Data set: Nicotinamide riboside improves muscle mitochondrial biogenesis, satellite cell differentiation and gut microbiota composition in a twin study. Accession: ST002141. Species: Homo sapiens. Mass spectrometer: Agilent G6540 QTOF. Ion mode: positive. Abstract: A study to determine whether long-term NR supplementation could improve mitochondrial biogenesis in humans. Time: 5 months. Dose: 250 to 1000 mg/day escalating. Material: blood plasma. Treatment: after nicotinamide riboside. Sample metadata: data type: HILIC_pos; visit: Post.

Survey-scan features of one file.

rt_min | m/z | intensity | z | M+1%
0.42 | 604.385 | 1.6e5 | 1 | 37
0.42 | 1194.821 | 1.0e5 | 1 | 78
0.42 | 631.395 | 9.0e3 | - | -
0.42 | 1221.831 | 5.8e3 | - | -
0.43 | 515.414 | 8.0e5 | 1 | 33
0.43 | 532.440 | 7.8e5 | 1 | 33
0.43 | 663.456 | 7.2e5 | 1 | 46
0.43 | 537.395 | 3.4e4 | 1 | 35
0.43 | 604.460 | 3.2e4 | 1 | 35
0.43 | 553.369 | 2.3e4 | 1 | 33
0.43 | 621.310 | 1.7e4 | - | -
0.43 | 647.459 | 1.3e4 | 1 | 49
0.43 | 329.214 | 1.3e4 | - | -
0.43 | 707.492 | 1.2e4 | - | -
0.43 | 750.407 | 1.1e4 | - | -
0.43 | 560.467 | 1.0e4 | - | -
0.43 | 708.504 | 9.7e3 | 1 | 39
0.43 | 607.392 | 9.4e3 | - | -
0.43 | 610.185 | 6.1e3 | - | -
0.43 | 546.454 | 6.0e3 | - | -
0.43 | 872.769 | 4.6e3 | 1 | 57
0.43 | 536.165 | 4.6e3 | - | -
0.43 | 801.555 | 3.7e3 | - | -
0.43 | 934.640 | 3.3e3 | - | -
0.43 | 625.317 | 3.1e3 | - | -
0.43 | 870.753 | 2.9e3 | - | -
0.43 | 898.783 | 2.9e3 | - | -
0.43 | 896.770 | 2.7e3 | - | -
0.43 | 922.786 | 2.3e3 | 1 | 75
0.44 | 430.380 | 4.2e4 | 1 | 35
0.44 | 431.179 | 2.8e4 | 1 | 33
0.44 | 369.352 | 2.6e4 | 1 | 28
0.44 | 637.306 | 2.2e4 | - | -
0.44 | 429.373 | 2.1e4 | - | -
0.44 | 654.333 | 2.0e4 | 1 | 36
0.44 | 531.408 | 1.7e4 | - | -
0.44 | 570.444 | 1.6e4 | 1 | 45
0.44 | 566.411 | 1.1e4 | - | -
0.44 | 565.404 | 7.8e3 | - | -
0.44 | 473.317 | 6.9e3 | - | -
0.44 | 567.417 | 6.5e3 | - | -
0.44 | 445.367 | 6.4e3 | - | -
0.44 | 550.416 | 6.3e3 | - | -
0.44 | 874.785 | 4.0e3 | 1 | 48
0.45 | 338.343 | 3.7e5 | 1 | 22
0.45 | 301.217 | 2.8e4 | 1 | 23
0.45 | 228.196 | 2.4e4 | 1 | 15
0.45 | 226.181 | 2.4e4 | - | -
0.45 | 551.424 | 2.0e4 | 1 | 57
0.45 | 742.401 | 1.2e4 | - | -
0.45 | 244.192 | 1.0e4 | - | -
0.45 | 269.226 | 6.9e3 | - | -
0.45 | 728.386 | 5.3e3 | - | -
0.45 | 401.341 | 5.2e3 | - | -
0.45 | 325.215 | 5.1e3 | - | -
0.45 | 694.330 | 5.1e3 | - | -
0.45 | 366.373 | 3.8e3 | - | -
0.45 | 896.297 | 3.7e3 | - | -
0.45 | 303.231 | 3.0e3 | - | -
0.45 | 399.251 | 2.8e3 | - | -
0.45 | 587.437 | 2.5e3 | - | -
0.45 | 267.175 | 2.3e3 | - | -
0.45 | 754.405 | 2.2e3 | - | -
0.46 | 568.298 | 2.3e6 | 1 | 26
0.46 | 585.272 | 7.1e5 | 1 | 36
0.46 | 640.319 | 1.3e5 | 1 | 30
0.46 | 584.264 | 1.1e5 | - | -
0.46 | 816.424 | 6.7e4 | 1 | 38
0.46 | 577.483 | 6.0e4 | 1 | 35
0.46 | 392.192 | 5.9e4 | 1 | 20
0.46 | 177.055 | 5.5e4 | 1 | 11
0.46 | 223.097 | 4.9e4 | 1 | 13
0.46 | 299.140 | 4.7e4 | - | -
0.46 | 622.308 | 4.0e4 | 1 | 33
0.46 | 575.467 | 3.6e4 | 1 | 39
0.46 | 281.248 | 2.9e4 | 1 | 25
0.46 | 639.191 | 2.6e4 | 1 | 41
0.46 | 595.494 | 2.6e4 | 1 | 39
0.46 | 279.232 | 2.0e4 | 1 | 17
0.46 | 312.160 | 2.0e4 | - | -
0.46 | 579.496 | 1.9e4 | 1 | 31
0.46 | 299.259 | 1.8e4 | 1 | 17
0.46 | 149.024 | 1.7e4 | - | -
0.46 | 714.370 | 1.4e4 | - | -
0.46 | 593.478 | 1.4e4 | 1 | 49
0.46 | 436.219 | 1.2e4 | - | -
0.46 | 336.326 | 1.1e4 | - | -
0.46 | 573.453 | 1.0e4 | - | -
0.46 | 557.455 | 8.4e3 | - | -
0.46 | 297.243 | 8.3e3 | 1 | 18
0.46 | 619.495 | 8.2e3 | 1 | 41
0.46 | 464.214 | 8.0e3 | - | -
0.46 | 581.240 | 8.0e3 | 1 | 54
0.46 | 641.546 | 6.6e3 | - | -
0.46 | 591.463 | 6.5e3 | - | -
0.46 | 430.245 | 6.2e3 | - | -
0.46 | 386.220 | 6.1e3 | - | -
0.46 | 635.468 | 6.0e3 | - | -
0.46 | 617.476 | 5.8e3 | 1 | 38
0.46 | 450.235 | 5.4e3 | - | -
0.46 | 99.044 | 5.3e3 | - | -
0.46 | 475.298 | 4.7e3 | - | -
0.46 | 352.321 | 4.5e3 | - | -
0.46 | 551.270 | 4.4e3 | - | -
0.46 | 354.337 | 4.1e3 | - | -
0.46 | 549.450 | 3.4e3 | - | -
0.46 | 315.253 | 3.3e3 | - | -
0.46 | 342.193 | 3.3e3 | - | -
0.46 | 523.434 | 3.2e3 | - | -
0.46 | 277.216 | 2.9e3 | - | -
0.46 | 474.270 | 2.2e3 | - | -
0.47 | 286.145 | 2.2e5 | 1 | 18
0.47 | 320.171 | 9.3e4 | 1 | 16
0.47 | 309.113 | 4.2e4 | 1 | 17
0.47 | 295.227 | 9.4e3 | - | -
0.47 | 521.420 | 9.2e3 | 1 | 42
0.47 | 424.363 | 8.5e3 | 1 | 25
0.47 | 468.389 | 8.4e3 | 1 | 47
0.47 | 163.076 | 7.8e3 | - | -
0.47 | 556.297 | 6.8e3 | 1 | 30
0.47 | 380.337 | 6.1e3 | 1 | 31
0.47 | 639.531 | 6.1e3 | - | -
0.47 | 698.361 | 5.7e3 | - | -
0.47 | 496.276 | 5.1e3 | - | -
0.47 | 326.306 | 4.9e3 | - | -
0.47 | 198.186 | 4.3e3 | - | -
0.47 | 317.211 | 4.3e3 | - | -
0.47 | 300.289 | 4.0e3 | - | -
0.47 | 403.139 | 3.7e3 | - | -
0.47 | 341.212 | 3.6e3 | - | -
0.47 | 303.145 | 3.4e3 | - | -
0.47 | 540.301 | 3.3e3 | - | -
0.47 | 201.055 | 3.2e3 | - | -
0.47 | 313.238 | 3.0e3 | - | -
0.47 | 539.430 | 2.8e3 | - | -
0.47 | 541.296 | 2.5e3 | - | -
0.47 | 408.228 | 2.1e3 | - | -
0.48 | 415.212 | 2.6e4 | 1 | 31
0.48 | 285.079 | 1.7e4 | - | -
0.48 | 400.077 | 1.7e4 | - | -
0.48 | 432.239 | 1.4e4 | - | -
0.48 | 239.129 | 1.0e4 | - | -
0.48 | 324.202 | 8.5e3 | - | -
0.48 | 287.077 | 6.0e3 | - | -
0.48 | 315.196 | 4.9e3 | - | -
0.48 | 556.442 | 4.8e3 | - | -
0.48 | 315.134 | 4.4e3 | - | -
0.48 | 628.354 | 3.9e3 | - | -
0.48 | 417.337 | 3.2e3 | - | -
0.48 | 302.138 | 3.0e3 | - | -
0.48 | 418.235 | 2.8e3 | - | -
0.48 | 111.117 | 2.4e3 | - | -
0.48 | 513.416 | 2.2e3 | - | -
0.49 | 387.194 | 1.0e5 | 1 | 22
0.49 | 207.160 | 3.2e4 | - | -
0.49 | 431.231 | 1.9e4 | - | -
0.49 | 431.316 | 1.2e4 | 1 | 23
0.49 | 471.348 | 7.6e3 | 1 | 36
0.49 | 109.101 | 7.0e3 | - | -
0.49 | 362.117 | 4.8e3 | - | -
0.49 | 127.111 | 4.7e3 | - | -
0.49 | 131.107 | 4.2e3 | - | -
0.49 | 600.467 | 2.7e3 | - | -
0.50 | 271.064 | 3.3e4 | 1 | 15
0.50 | 311.128 | 2.8e4 | - | -
0.50 | 182.058 | 1.6e4 | - | -
0.50 | 165.031 | 9.1e3 | - | -
0.50 | 338.181 | 8.6e3 | - | -
0.50 | 655.317 | 8.3e3 | 1 | 44
0.50 | 224.186 | 5.1e3 | - | -
0.50 | 406.208 | 4.1e3 | - | -
0.50 | 752.375 | 2.3e3 | 1 | 43
0.50 | 455.276 | 2.2e3 | - | -
0.51 | 514.286 | 6.7e4 | 1 | 23
0.51 | 384.083 | 4.2e4 | 1 | 18
0.51 | 583.255 | 7.8e3 | - | -
0.51 | 136.112 | 6.4e3 | 1 | 13
0.51 | 512.270 | 3.4e3 | 1 | 35
0.51 | 251.185 | 2.3e3 | - | -
0.51 | 227.171 | 2.2e3 | - | -
0.52 | 266.160 | 3.4e4 | - | -
0.52 | 249.134 | 2.6e4 | - | -
0.52 | 322.185 | 3.4e3 | - | -
0.52 | 536.270 | 2.9e3 | - | -
0.52 | 547.222 | 2.3e3 | - | -
0.53 | 250.065 | 6.1e4 | 1 | 14
0.53 | 284.331 | 1.0e4 | 1 | 30
0.53 | 300.090 | 2.7e3 | - | -
0.53 | 301.119 | 2.6e3 | - | -
0.53 | 666.336 | 2.2e3 | 1 | 60
0.54 | 240.145 | 6.6e3 | - | -
0.54 | 396.222 | 4.4e3 | - | -
0.54 | 287.059 | 4.1e3 | - | -
0.54 | 346.123 | 3.5e3 | - | -
0.54 | 203.105 | 3.1e3 | - | -
0.54 | 318.134 | 2.9e3 | - | -
0.54 | 324.994 | 2.2e3 | - | -
0.55 | 195.088 | 1.9e5 | 1 | 9
0.55 | 218.129 | 9.3e4 | 1 | 13
0.55 | 363.217 | 1.3e4 | - | -
